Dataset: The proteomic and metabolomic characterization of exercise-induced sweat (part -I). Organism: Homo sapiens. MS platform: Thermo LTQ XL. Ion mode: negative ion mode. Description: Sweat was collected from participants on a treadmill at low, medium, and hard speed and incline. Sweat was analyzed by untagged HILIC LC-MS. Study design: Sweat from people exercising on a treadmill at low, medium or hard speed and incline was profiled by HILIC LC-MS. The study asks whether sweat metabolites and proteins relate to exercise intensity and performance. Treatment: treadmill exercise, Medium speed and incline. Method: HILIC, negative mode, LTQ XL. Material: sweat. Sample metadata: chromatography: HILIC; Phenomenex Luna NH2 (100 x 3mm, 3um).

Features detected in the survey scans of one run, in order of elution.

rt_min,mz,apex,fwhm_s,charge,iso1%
3.42,174.041,1.9e4,2,-,-
7.10,258.056,1.8e4,1,-,-
8.08,100.962,1.7e4,2,-,-
8.22,166.015,1.9e4,1,-,-
8.58,107.025,1.9e4,2,-,-
8.88,100.962,1.6e4,3,-,-
9.10,186.819,1.9e4,2,-,-
9.19,136.053,2.0e4,2,-,-
9.19,107.025,1.8e4,1,-,-
9.21,107.045,1.7e4,3,-,-
9.29,128.036,1.9e4,2,-,-
9.48,186.788,1.5e4,2,-,-
9.58,166.016,1.8e4,1,-,-
9.66,107.026,2.0e4,3,-,-
9.68,107.045,1.9e4,2,-,-
9.84,166.016,1.8e4,1,-,-
9.98,107.045,1.8e4,2,-,-
10.04,100.961,1.9e4,2,-,-
10.10,145.053,1.7e4,3,-,-
10.21,122.037,1.7e4,2,-,-
10.34,134.036,2.0e4,3,-,-
10.43,145.053,2.0e4,2,-,-
10.60,120.057,1.9e4,2,-,-
10.65,145.052,1.9e4,2,-,-
10.65,122.037,1.8e4,2,-,-
10.65,114.020,1.8e4,2,-,-
10.68,128.036,1.9e4,2,-,-
10.71,114.020,1.9e4,2,-,-
10.83,118.051,1.7e4,2,-,-
10.87,242.944,1.7e4,2,-,-
10.97,130.966,1.9e4,4,-,-
10.98,137.010,1.8e4,3,-,-
11.08,166.015,1.8e4,2,-,-
11.16,123.021,1.8e4,4,-,-
11.30,128.036,1.8e4,3,-,-
11.31,122.037,1.9e4,3,-,-
11.35,108.021,1.8e4,1,-,-
11.39,110.037,1.5e4,2,-,-
11.51,110.036,1.9e4,2,-,-
11.51,108.021,1.7e4,2,-,-
11.61,129.056,1.8e4,4,-,-
11.62,125.036,1.7e4,8,-,-
11.66,145.052,1.9e4,3,-,-
11.67,137.010,1.9e4,3,-,-
11.67,125.036,1.9e4,1,-,-
11.71,125.036,2.0e4,1,-,-
11.76,111.021,1.6e4,1,-,-
11.79,140.987,1.9e4,2,-,-
11.88,135.030,2.0e4,2,-,-
11.88,186.789,1.8e4,2,-,-
11.92,122.037,1.5e4,2,-,-
11.94,129.056,1.6e4,1,-,-
11.95,134.036,2.0e4,6,-,-
12.01,101.025,1.5e4,2,-,-
12.02,100.961,1.7e4,2,-,-
12.04,120.058,1.4e4,2,-,-
12.13,134.036,1.4e4,2,-,-
12.16,128.036,1.8e4,2,-,-
12.34,166.015,1.9e4,2,-,-
12.40,166.015,1.7e4,2,-,-
12.46,166.015,1.9e4,2,-,-
12.47,140.987,1.4e4,2,-,-
12.84,166.015,1.8e4,3,-,-
13.05,137.010,1.8e4,2,-,-
13.12,186.791,1.7e4,2,-,-
13.25,166.015,1.7e4,2,-,-
13.38,115.040,1.9e4,3,-,-
13.54,104.036,1.9e4,2,-,-
13.60,115.041,1.8e4,1,-,-
14.69,115.040,2.0e4,2,-,-
17.04,121.030,2.0e4,3,-,-
17.94,128.036,1.9e4,2,-,-
19.71,135.031,2.0e4,3,-,-
21.21,128.036,2.0e4,1,-,-
